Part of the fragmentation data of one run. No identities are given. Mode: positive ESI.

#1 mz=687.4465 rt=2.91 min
#m/z	Relative
71.0890	3
121.0628	3
133.0888	1
165.0885	1
247.2069	2
256.2984	6
279.1670	2
289.2449	2
291.2331	5
297.3365	3
391.2879	3
392.2922	4
451.1946	3
521.2524	2
615.8674	5
624.2285	2
627.2763	2
653.3187	2
678.9256	100
678.9719	3
679.4373	5
687.4484	82

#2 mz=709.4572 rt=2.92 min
#m/z	Relative
121.0624	3
125.0012	2
127.1395	2
133.0868	2
164.0682	2
165.0901	2
247.2060	3
256.3032	6
291.2336	8
335.2435	3
379.2925	4
433.1810	2
454.3707	2
509.2223	2
587.2220	2
629.3510	7
637.8793	6
692.4187	2
700.9456	100
701.4500	9
703.3286	2
709.4585	99

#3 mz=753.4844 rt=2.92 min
#m/z	Relative
71.0885	1
133.0897	2
164.0640	1
165.0910	2
235.1336	2
247.1963	2
256.3021	7
257.0769	1
257.3028	2
291.2281	3
565.2617	2
609.3370	2
651.2657	2
673.3629	1
673.4069	3
681.8932	7
693.2416	1
744.9716	100
745.4797	5
753.4839	88

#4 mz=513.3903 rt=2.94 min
#m/z	Relative
89.0613	4
89.0653	2
133.0874	11
149.0611	2
155.0972	6
177.1212	22
185.0744	5
229.1620	3
240.2300	30
256.2957	15
256.3073	4
257.3021	9
265.1636	3
328.2122	5
335.2050	5
357.3488	5
379.1585	5
453.2150	4
453.2421	4
496.4158	4
504.8676	27
513.3919	100

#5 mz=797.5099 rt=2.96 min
#m/z	Relative
71.0870	1
121.0662	1
124.9996	1
133.0837	1
163.1298	1
247.2043	3
256.3001	7
335.2748	2
407.1702	1
451.1890	1
788.9572	3
788.9944	48
789.0714	2
789.4957	4
789.5255	1
797.5074	100

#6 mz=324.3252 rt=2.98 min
#m/z	Relative
57.0710	3
69.0767	4
84.0847	4
98.0625	3
139.0111	3
149.0234	89
166.1700	4
181.1050	3
205.0848	31
223.1026	4
263.9918	5
266.2850	6
279.0886	6
279.1598	68
289.1678	10
306.2702	5
306.2949	5
306.3069	4
307.1845	4
307.2314	3
307.2544	3
324.3285	100

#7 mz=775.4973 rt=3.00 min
#m/z	Relative
71.0884	2
85.1003	2
121.0666	1
165.0854	2
209.1145	1
247.2081	2
256.3044	1
291.2341	4
339.3154	1
653.3293	2
713.2435	2
715.3387	2
715.4579	3
729.3348	2
741.3740	1
758.4638	1
758.5666	2
766.9894	65
767.4601	2
767.4800	6
773.3674	3
775.4964	100

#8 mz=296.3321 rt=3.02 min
#m/z	Relative
57.0711	1
97.0998	1
121.0284	3
149.0226	100
205.0842	19
279.1583	17
296.3312	55

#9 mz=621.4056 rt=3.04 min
#m/z	Relative
71.0877	2
85.1026	3
89.0573	2
165.0905	4
169.0296	2
247.2051	6
256.3066	2
257.2934	2
291.2310	11
291.2441	4
335.2618	4
526.2134	2
549.8077	6
553.2193	3
559.2946	6
571.2409	7
604.3661	3
610.9298	2
612.8943	100
612.9525	2
613.3831	6
621.4048	66

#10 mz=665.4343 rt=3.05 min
#m/z	Relative
121.0656	3
125.0013	2
165.0876	3
209.1125	2
247.2027	3
256.2971	2
273.2248	2
280.3080	2
289.2397	2
291.2357	5
522.2821	2
565.2889	2
585.3334	2
593.8521	6
609.4080	2
615.2652	2
641.2973	1
656.9207	100
657.3994	1
657.6655	2
663.3004	1
665.4305	83

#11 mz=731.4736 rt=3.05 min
#m/z	Relative
89.0579	1
121.0630	2
133.0777	2
177.1125	3
191.1425	3
247.2044	6
256.3015	2
273.2269	3
651.3715	5
659.9049	8
714.4272	5
722.9590	81
731.4666	100

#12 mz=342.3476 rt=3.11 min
#m/z	Relative
59.0632	13
240.9877	1
268.2994	1
284.2964	2
301.0696	1
301.1414	100
307.1899	1
324.3301	2
324.3623	29
325.3128	9

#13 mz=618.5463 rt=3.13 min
#m/z	Relative
229.1386	3
229.1469	2
256.2624	1
256.3008	100
280.1325	2
301.1443	1
309.1201	2
334.1409	1
339.2889	5
339.3170	1
340.3605	2
356.4022	2
390.2717	3
455.3251	4
477.3883	7
477.4142	2
558.3553	3
600.3995	6
618.5445	27

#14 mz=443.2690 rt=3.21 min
#m/z	Relative
309.2101	78
323.2249	41
324.2283	1
327.2222	2
341.2379	1
383.2487	20
385.2377	2
425.2540	1
443.2679	100

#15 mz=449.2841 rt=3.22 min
#m/z	Relative
59.0620	27
104.9922	8
137.0167	1
307.2573	3
315.2265	8
366.1350	2
367.2841	100
389.2596	27
389.2990	1
405.2711	1
431.4048	1
449.2870	49

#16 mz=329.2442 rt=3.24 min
#m/z	Relative
62.0602	1
97.1055	1
98.9835	7
135.0752	2
174.9913	3
176.9902	2
217.1518	2
250.9911	1
252.9934	1
253.0059	1
255.1297	2
255.2695	1
270.2824	7
294.2195	1
311.3164	4
311.3339	2
311.3541	9
312.2420	1
312.2904	4
312.3035	3
312.3228	4
329.2433	100

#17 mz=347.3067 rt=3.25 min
#m/z	Relative
57.0353	6
57.0705	9
69.0476	11
72.0923	5
81.0721	5
95.0883	16
96.0873	4
109.1020	2
123.1167	2
127.1172	5
174.1233	10
185.1514	28
186.1562	38
252.9959	2
253.0071	5
306.2809	41
319.3061	16
327.2786	11
329.2925	100

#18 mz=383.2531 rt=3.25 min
#m/z	Relative
81.0731	3
105.0673	1
151.1509	1
157.1026	3
173.1245	1
191.1778	1
193.1232	1
211.1746	4
239.2594	1
291.2732	1
301.1405	49
309.2098	4
309.2376	1
323.2278	100
324.2210	1
324.2375	2
341.2390	8
365.3187	3
365.3411	1
366.3075	1
366.3497	4
383.2567	71

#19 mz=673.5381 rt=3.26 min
#m/z	Relative
227.1385	1
282.3127	8
283.3191	5
283.3352	1
286.3141	2
328.1838	2
328.2151	1
329.2438	100
329.2874	1
333.2229	1
367.2848	17
389.2715	4
394.2766	2
484.3648	1
613.5137	4
638.4805	2
664.9357	3
673.5323	94

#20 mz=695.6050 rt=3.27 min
#m/z	Relative
165.0940	2
256.2967	1
310.3178	4
310.3545	8
350.3117	8
351.1161	3
351.3075	100
367.2798	3
367.2915	2
368.3011	2
385.2300	3
413.2623	2
579.5348	4
580.5373	43
635.2945	5
635.3596	1
635.4174	2
677.5300	3
686.9321	2
686.9496	7
695.5968	56

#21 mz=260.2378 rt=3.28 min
#m/z	Relative
54.9894	2
91.0558	1
98.9744	35
113.0633	1
119.0711	1
132.0798	2
133.0897	4
134.0955	1
140.0002	11
146.0913	2
146.1020	1
147.1021	2
158.9973	12
159.0327	9
160.1103	3
167.0666	1
177.0747	1
200.0206	3
200.0602	8
219.0540	2
219.0873	1
260.2367	100

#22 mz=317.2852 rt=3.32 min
#m/z	Relative
107.0490	17
121.0656	1
135.0788	21
149.0953	2
163.1099	100
191.1391	1
256.9643	2
317.2843	12

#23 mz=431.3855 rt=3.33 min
#m/z	Relative
59.0610	3
88.1172	1
228.1964	3
244.1920	7
244.2571	1
312.3038	7
349.2412	12
371.2427	2
413.3486	2
431.3826	100

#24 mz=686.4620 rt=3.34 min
#m/z	Relative
113.1317	2
149.0225	30
167.0330	7
205.0847	8
221.1733	6
249.1744	1
250.1819	5
261.1492	2
266.1741	1
270.3163	8
279.1581	33
296.1884	3
296.2926	12
296.3319	7
301.1367	4
362.3053	3
391.2856	100
408.3117	14
529.9871	1
669.4935	2
686.4680	28

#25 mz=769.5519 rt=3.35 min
#m/z	Relative
133.0809	2
133.0983	1
177.1129	1
191.1374	1
270.3094	5
271.3134	4
354.3684	1
367.2747	2
378.3856	2
379.3411	2
385.2363	1
414.2688	1
654.5505	1
709.2847	2
709.2979	4
739.0886	1
769.5478	100

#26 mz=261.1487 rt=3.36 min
#m/z	Relative
98.9755	100
99.9787	58
137.0915	12
139.9985	36
141.0040	54
158.9929	44
159.0058	6
159.0309	57
163.1067	19
200.0236	21
200.0606	14
200.9680	28
201.0771	43
220.0597	15
220.1011	22

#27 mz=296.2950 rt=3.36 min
#m/z	Relative
121.0271	3
149.0227	100
205.0851	14
268.2993	1
279.1591	15
296.2955	41

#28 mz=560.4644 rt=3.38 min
#m/z	Relative
270.3182	10
282.2809	3
282.3149	100
285.2284	2
502.4561	1
517.3088	5
543.4041	2
560.4606	5

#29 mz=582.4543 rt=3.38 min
#m/z	Relative
270.3143	100
285.2720	2
299.3104	2
302.1379	1
312.3227	1
313.1412	2
397.3692	10
410.3700	1
477.3412	1
481.2230	2
564.3665	1
565.2518	1
565.4490	1
565.4866	1
582.4579	63

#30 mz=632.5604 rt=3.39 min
#m/z	Relative
242.2846	13
270.3153	100
336.3638	3
349.2431	2
354.3707	14
354.4155	1
363.2485	2
408.3712	2
520.4767	2
632.5632	69

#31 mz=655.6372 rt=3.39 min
#m/z	Relative
270.3146	100
271.3190	5
298.1290	1
353.1927	1
354.1904	3
376.3257	2
377.3195	1
386.3536	3
526.1934	2
582.2603	4
582.2902	6
638.3355	86
638.4793	1
655.6371	65

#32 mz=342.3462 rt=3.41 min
#m/z	Relative
59.0616	15
72.0845	1
282.3151	6
284.2947	27
300.1862	1
300.3259	4
301.1402	100
324.3255	7
324.3611	15
325.2971	2
325.3131	3

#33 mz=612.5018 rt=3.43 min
#m/z	Relative
89.0580	2
133.0880	6
177.1127	2
270.3108	48
284.2855	4
301.1491	2
331.2242	1
343.3416	4
487.0639	7
554.3115	1
595.4534	4
595.4738	21
595.5068	7
612.5110	100

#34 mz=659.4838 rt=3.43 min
#m/z	Relative
73.0638	1
89.0583	2
133.0870	4
175.0936	1
177.1129	4
221.1357	3
265.1603	1
268.2961	1
270.1836	1
270.3073	1
271.3216	1
309.1827	2
376.3124	1
381.3038	1
385.3523	1
385.3781	1
495.2076	1
524.8450	1
642.4851	2
650.9655	17
657.3716	2
659.4821	100

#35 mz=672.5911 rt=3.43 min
#m/z	Relative
270.3200	4
271.3123	2
282.3160	100
393.2935	2
394.2991	3
394.3165	3
399.2443	2
483.3610	2
637.4579	3
637.4798	1
663.9286	4
672.5875	26

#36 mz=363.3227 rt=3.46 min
#m/z	Relative
57.0697	1
57.0772	1
121.0283	1
127.0740	1
139.0735	1
149.0231	16
209.1518	11
242.9489	1
247.1317	3
251.0442	1
251.1977	37
254.2585	1
328.2906	3
346.3129	1
363.3236	100

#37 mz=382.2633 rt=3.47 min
#m/z	Relative
59.0614	7
85.0648	2
88.1127	3
91.0513	5
98.9762	8
104.0673	3
109.1055	3
143.1067	2
163.1075	4
189.1277	3
322.2471	44
323.2089	5
324.3290	50
333.2780	12
337.3314	2
347.3443	4
354.3724	90
364.3678	7
365.2513	2
365.3094	9
365.3412	7
382.2625	100

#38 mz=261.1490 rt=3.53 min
#m/z	Relative
98.9745	100
107.0522	7
135.0818	15
140.0004	42
141.0084	32
158.9981	50
159.0288	11
159.9950	42
160.0312	17
160.0380	25
163.1117	23
200.0655	6

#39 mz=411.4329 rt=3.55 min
#m/z	Relative
58.0645	2
59.0649	2
102.0915	2
102.1278	3
107.0526	1
109.1010	1
132.1346	2
135.0793	2
140.1445	11
144.1406	2
150.0202	2
183.1974	4
217.0496	2
257.2519	5
298.3103	71
324.3283	29
355.2263	11
393.3699	1
394.2935	6
394.3363	3
394.3677	6
411.4321	100

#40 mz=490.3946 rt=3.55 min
#m/z	Relative
100.1112	10
251.0411	1
263.0343	3
263.0583	2
305.0859	1
305.1020	2
319.0985	3
361.1582	21
417.2190	50
417.2623	4
455.3473	2
473.2828	100
473.3460	4
490.3955	74

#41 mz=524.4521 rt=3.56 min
#m/z	Relative
57.0783	1
85.1067	2
104.1032	2
133.0911	3
177.1111	5
184.0728	3
191.1844	2
283.1683	4
298.3072	8
313.3189	5
339.2870	5
357.3388	4
449.4003	2
466.2775	4
466.4085	4
466.4420	2
466.4573	4
480.4056	13
506.4913	3
507.4254	49
524.4459	100

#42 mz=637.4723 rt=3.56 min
#m/z	Relative
71.0881	1
89.0611	3
133.0826	3
177.1134	4
219.1152	1
221.1392	2
265.1652	2
270.3259	1
282.3109	4
298.3112	11
299.3164	2
339.3427	2
340.3106	3
340.3266	1
340.3579	38
340.3849	8
340.4064	1
628.9556	20
629.4479	5
635.4509	2
637.4722	100

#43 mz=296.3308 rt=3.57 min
#m/z	Relative
55.0562	1
57.0721	1
69.0707	1
83.0856	1
97.1012	1
121.0278	2
149.0230	72
205.0856	12
279.1595	14
296.3317	100

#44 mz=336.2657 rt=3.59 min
#m/z	Relative
239.1494	2
295.2023	2
301.1620	2
301.2802	2
319.2800	3
319.3077	3
336.2684	100

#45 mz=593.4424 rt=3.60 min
#m/z	Relative
89.0595	2
133.0857	4
177.1119	4
221.1376	2
239.1440	1
265.1589	1
284.2950	7
296.2884	1
296.3316	100
298.3126	10
310.3117	2
333.7864	1
341.3402	2
385.3710	2
397.2567	1
458.7909	2
564.3658	1
576.4308	2
584.9290	16
591.3634	1
593.4441	81

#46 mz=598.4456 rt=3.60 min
#m/z	Relative
298.3092	10
299.3139	21
300.3191	24
301.0830	1
301.1413	100
301.3219	8
320.2932	5
598.4487	35

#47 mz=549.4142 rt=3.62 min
#m/z	Relative
89.0596	3
133.0846	5
155.0989	1
177.1119	4
221.1413	2
265.1710	1
270.2730	2
270.2870	2
270.3159	19
271.3181	21
312.3579	2
317.1141	5
341.3448	2
377.1320	2
414.7550	2
489.2317	2
489.2555	8
503.3184	2
532.3915	2
540.9028	24
541.4007	2
549.4162	100

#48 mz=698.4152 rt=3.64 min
#m/z	Relative
191.1423	16
227.1239	5
298.3089	9
298.3443	3
299.3137	3
308.3376	3
311.3047	3
381.2381	3
399.2384	10
399.2523	3
413.2677	4
414.2825	5
415.2787	4
452.2316	8
491.3777	5
493.3883	5
508.2784	5
509.4069	3
642.3596	15
663.4755	10
681.5029	4
698.4178	100

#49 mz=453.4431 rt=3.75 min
#m/z	Relative
59.0627	17
88.1128	2
122.1064	1
173.1311	1
175.1259	1
239.1427	1
344.0482	1
366.3442	3
394.3027	1
395.3741	1
400.3347	1
413.2730	3
413.2945	1
418.3462	3
435.3839	1
435.4137	5
436.3722	2
436.3858	1
436.4020	2
453.4466	100

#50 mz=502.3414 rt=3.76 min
#m/z	Relative
88.1122	1
133.0872	2
229.1432	2
289.0950	2
289.1064	3
292.2022	2
313.2793	4
327.2938	1
345.1626	15
359.2090	1
363.3317	2
382.2595	1
401.2271	71
419.3553	2
457.2888	77
467.2944	1
467.3749	5
467.3933	1
485.3376	6
485.3574	3
500.8196	2
502.3476	100

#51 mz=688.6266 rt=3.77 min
#m/z	Relative
149.0230	4
167.0371	1
279.1548	1
298.3076	37
298.3458	100
391.2845	10
392.2852	2
393.2885	2
688.6215	67

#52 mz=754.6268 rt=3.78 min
#m/z	Relative
297.3405	1
298.3094	18
298.3466	30
345.1594	1
364.3965	1
401.2253	7
413.2562	1
413.2774	1
457.2856	13
458.2788	1
458.3042	2
459.2892	1
754.6195	100

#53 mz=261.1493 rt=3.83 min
#m/z	Relative
58.0707	10
98.9748	100
99.9753	51
107.0528	13
135.0806	41
140.0022	51
141.0000	64
158.9952	40
159.0330	44
160.0014	56
160.0362	32
163.1185	33
177.0784	34
178.0545	34
226.1843	38
261.1512	31

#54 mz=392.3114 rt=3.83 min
#m/z	Relative
57.0720	2
71.0865	4
113.1326	3
114.1370	1
121.0283	2
149.0228	100
150.0259	51
167.0330	14
168.0370	7
261.1478	1
262.1530	2
279.1595	4
280.1628	8

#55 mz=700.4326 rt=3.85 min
#m/z	Relative
133.0986	2
135.0798	12
149.0297	4
149.0950	3
163.1482	5
191.1419	100
310.3455	42
310.3701	3
391.2833	2
410.1644	2
410.1826	6
532.2413	7
580.5350	4
588.2931	2
588.3187	10
602.5248	11
629.5353	2
640.3098	3
644.3754	33
683.5134	6
683.5413	7
700.4420	69

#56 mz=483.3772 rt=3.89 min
#m/z	Relative
59.0607	1
88.1075	2
89.0693	4
177.1244	1
221.1366	1
340.2106	4
379.1855	1
396.3824	5
425.3977	5
448.4107	3
465.4349	12
474.8659	23
474.8829	6
483.3746	100

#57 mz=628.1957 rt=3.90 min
#m/z	Relative
207.0313	6
223.0627	25
241.0721	3
241.0831	6
266.9998	20
281.0513	19
297.0842	12
301.1442	3
341.0065	6
341.0228	10
355.0720	82
371.1026	100
389.1147	3
413.2688	4
429.0830	8
429.1049	7
445.1211	23
593.1164	2
593.1616	4
593.1860	3
611.1639	7
628.1947	81

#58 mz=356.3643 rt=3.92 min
#m/z	Relative
59.0630	75
88.1115	5
135.1157	7
185.1291	11
185.1383	4
253.1449	9
254.2871	5
268.3022	3
269.2249	5
270.2837	8
280.3018	10
296.2936	3
298.3038	14
300.2892	6
314.3059	22
314.3384	8
321.3188	13
324.2979	3
338.3417	26
338.3761	5
338.3902	9
339.3283	100

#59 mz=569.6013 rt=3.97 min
#m/z	Relative
59.0612	2
256.3014	2
272.2970	96
284.3314	33
285.3350	20
286.3425	3
291.1902	2
298.2644	2
298.3124	100
464.4326	2
509.2542	2
511.3126	9
534.4113	2
551.4352	4
551.4683	3
552.4575	3
569.6033	29

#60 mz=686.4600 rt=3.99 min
#m/z	Relative
71.0840	1
113.1330	2
149.0232	24
167.0320	6
205.0828	8
261.1545	2
272.2978	2
279.1586	29
284.3311	32
285.3305	4
296.1903	2
296.2988	2
296.3293	7
343.0098	1
391.2855	100
408.2885	1
431.0891	1
519.3079	1
626.2764	2
651.4713	1
669.4844	1
686.4583	7

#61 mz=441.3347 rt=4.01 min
#m/z	Relative
59.0641	1
88.1188	2
102.1253	1
284.3342	15
285.3316	5
354.2119	2
354.3651	3
354.3833	1
383.3053	2
383.3619	4
406.3623	2
406.3893	1
423.3924	1
423.4265	2
424.3732	1
441.3344	100

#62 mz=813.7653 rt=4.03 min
#m/z	Relative
284.3314	100
285.3342	42
529.3453	2
530.3439	2
530.4382	3

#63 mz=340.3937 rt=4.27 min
#m/z	Relative
57.0726	1
60.0828	1
85.1003	1
238.2555	1
256.2627	23
299.3154	1
340.3929	100

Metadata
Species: Mus musculus
This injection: strain: C57BL/6; material: sciatic nerve; time: 24 weeks of age; treatment: high-fat diet, diet reversed to control
Title: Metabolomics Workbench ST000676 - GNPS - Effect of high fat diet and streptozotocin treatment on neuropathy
